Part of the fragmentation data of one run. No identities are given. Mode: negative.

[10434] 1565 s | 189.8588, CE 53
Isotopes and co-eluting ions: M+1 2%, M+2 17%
strong (>30%): 61.9883 78.9579 143.8665 161.8771
medium (5-30%): 180.1058

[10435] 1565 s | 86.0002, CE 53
strong (>30%): 86.0003
medium (5-30%): 53.9600 62.4507 84.1089

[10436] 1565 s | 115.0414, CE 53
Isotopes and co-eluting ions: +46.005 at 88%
strong (>30%): 51.2572 51.8745 75.3664 75.4522 75.5924 91.3607 98.9079

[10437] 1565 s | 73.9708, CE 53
strong (>30%): 62.0540 67.0408

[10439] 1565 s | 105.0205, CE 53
strong (>30%): 60.1713 91.9731

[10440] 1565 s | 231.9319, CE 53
strong (>30%): 50.8211 57.5504 62.3987 70.5242 91.9746 103.8350 118.3333 125.4928 162.8451 217.6333 223.3085

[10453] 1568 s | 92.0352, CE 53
strong (>30%): 92.0352
medium (5-30%): 59.1087 60.2013 60.8220 87.3475

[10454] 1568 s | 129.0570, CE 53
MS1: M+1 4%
strong (>30%): 72.2216 75.2963 84.9437 89.9744 129.0574
medium (5-30%): 51.2962 63.8024

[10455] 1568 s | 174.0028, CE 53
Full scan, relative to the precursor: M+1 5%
strong (>30%): 61.9883
medium (5-30%): 50.5686 53.5192 56.4114 61.5917 91.4759 97.7390

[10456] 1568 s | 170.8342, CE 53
strong (>30%): 50.6312 59.2004 62.6858 65.6498 79.0156 111.8802 132.5868 170.8343

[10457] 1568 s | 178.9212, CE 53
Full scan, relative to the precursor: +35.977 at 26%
strong (>30%): 57.9756 69.3610 80.8772 82.9622 86.5177 89.5879

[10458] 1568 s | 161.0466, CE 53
strong (>30%): 54.2855 64.8185 82.5774 88.5887 100.9939

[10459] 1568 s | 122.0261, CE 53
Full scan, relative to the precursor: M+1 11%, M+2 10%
strong (>30%): 53.6212 59.2423 61.9882 62.2292 68.0501 94.0305

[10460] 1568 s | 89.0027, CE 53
strong (>30%): 71.0140 87.0093

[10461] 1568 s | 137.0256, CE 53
strong (>30%): 93.0355
medium (5-30%): 51.1491 51.6693 54.8335 63.7208

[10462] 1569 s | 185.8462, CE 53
strong (>30%): 57.9756 96.5163 103.9157 111.4146 119.4609 156.3391 172.4927

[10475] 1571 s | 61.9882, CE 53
strong (>30%): 61.9883

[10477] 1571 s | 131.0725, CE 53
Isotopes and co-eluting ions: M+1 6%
strong (>30%): 85.0661 91.9743 94.9868 131.0731

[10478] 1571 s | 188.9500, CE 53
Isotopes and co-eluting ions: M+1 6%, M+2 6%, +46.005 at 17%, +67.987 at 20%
strong (>30%): 61.9883 97.0797 121.0225 144.9608 160.1493

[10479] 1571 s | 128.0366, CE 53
strong (>30%): 69.9032 108.0317 128.0365

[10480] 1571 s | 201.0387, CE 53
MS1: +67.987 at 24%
strong (>30%): 89.0251
medium (5-30%): 54.9001 67.9474 145.8141 174.9991 185.0368

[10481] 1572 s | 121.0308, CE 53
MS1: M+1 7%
strong (>30%): 75.9216 87.9674 118.9916 121.0309

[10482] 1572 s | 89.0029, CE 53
strong (>30%): 71.0140 87.0095

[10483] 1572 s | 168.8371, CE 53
strong (>30%): 51.1736 58.1117 60.6917 77.6602 98.4755 125.5337 168.8377

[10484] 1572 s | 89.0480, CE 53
strong (>30%): 71.0139 87.0093
medium (5-30%): 72.9930

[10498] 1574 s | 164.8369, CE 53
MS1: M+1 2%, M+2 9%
strong (>30%): 164.8377
medium (5-30%): 60.1982 68.1544 69.4920 73.3285 73.4591 86.7507 98.0950 124.2870

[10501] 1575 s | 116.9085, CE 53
strong (>30%): 99.9268
medium (5-30%): 73.0297 83.8208 95.5223

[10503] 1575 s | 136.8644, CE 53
strong (>30%): 69.9677 86.9415 93.0353 136.8638
medium (5-30%): 51.0105

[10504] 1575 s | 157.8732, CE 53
strong (>30%): 57.9755
medium (5-30%): 67.0440 84.6238 104.4128 105.0562 112.4818

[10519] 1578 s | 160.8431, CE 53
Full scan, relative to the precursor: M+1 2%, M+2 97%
strong (>30%): 160.8431
medium (5-30%): 121.5674 127.3343 146.6879
weak (<5%): 84.3267 85.6494 101.5867

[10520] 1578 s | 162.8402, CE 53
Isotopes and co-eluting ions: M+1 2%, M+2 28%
strong (>30%): 162.8402
medium (5-30%): 148.1284
weak (<5%): 54.5929 63.2830

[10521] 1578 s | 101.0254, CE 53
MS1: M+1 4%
strong (>30%): 53.5067 54.5451 78.5501 87.5348

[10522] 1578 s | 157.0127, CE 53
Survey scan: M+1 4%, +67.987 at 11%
strong (>30%): 89.0251
medium (5-30%): 52.9899 53.9211 55.9355 58.0288 61.9570 62.0605 63.9614 66.9695 68.9612 77.9884 77.9999 78.9715 86.0038 90.9225 93.0662 100.0373 101.0323 103.8571 117.9850 144.8322

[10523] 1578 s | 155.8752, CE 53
strong (>30%): 57.9755 155.8755
medium (5-30%): 62.1134 74.1173 90.6044 106.7237

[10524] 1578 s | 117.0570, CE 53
strong (>30%): 99.9270
medium (5-30%): 71.9521 73.0298

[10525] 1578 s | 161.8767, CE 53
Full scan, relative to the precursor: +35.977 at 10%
strong (>30%): 61.2153 70.1176 71.9637 74.9241 108.7325 125.4081

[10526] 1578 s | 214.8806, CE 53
strong (>30%): 68.3468 81.3564 103.0987 122.8949

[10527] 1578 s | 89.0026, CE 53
strong (>30%): 71.0140 87.0094

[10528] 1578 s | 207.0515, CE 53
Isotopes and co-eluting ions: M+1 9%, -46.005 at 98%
strong (>30%): 57.8708 59.6190 60.1504 65.3402 123.2022 183.5749 185.8730

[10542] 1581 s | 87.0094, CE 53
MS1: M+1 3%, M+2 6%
strong (>30%): 51.6136 61.6357 65.5732 74.4617 78.1146 83.7092 85.3769 87.0095

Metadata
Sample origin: Rattus norvegicus
MS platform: Thermo Q Exactive Orbitrap
Material: serum
Treatment: vehicle (saline)
Time: 3 weeks treatment
Health: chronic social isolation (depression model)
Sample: chromatography: HILIC; SeQuant ZIC-HILIC (150 x 2.1mm,5um); group: Chronic social isolation
Project: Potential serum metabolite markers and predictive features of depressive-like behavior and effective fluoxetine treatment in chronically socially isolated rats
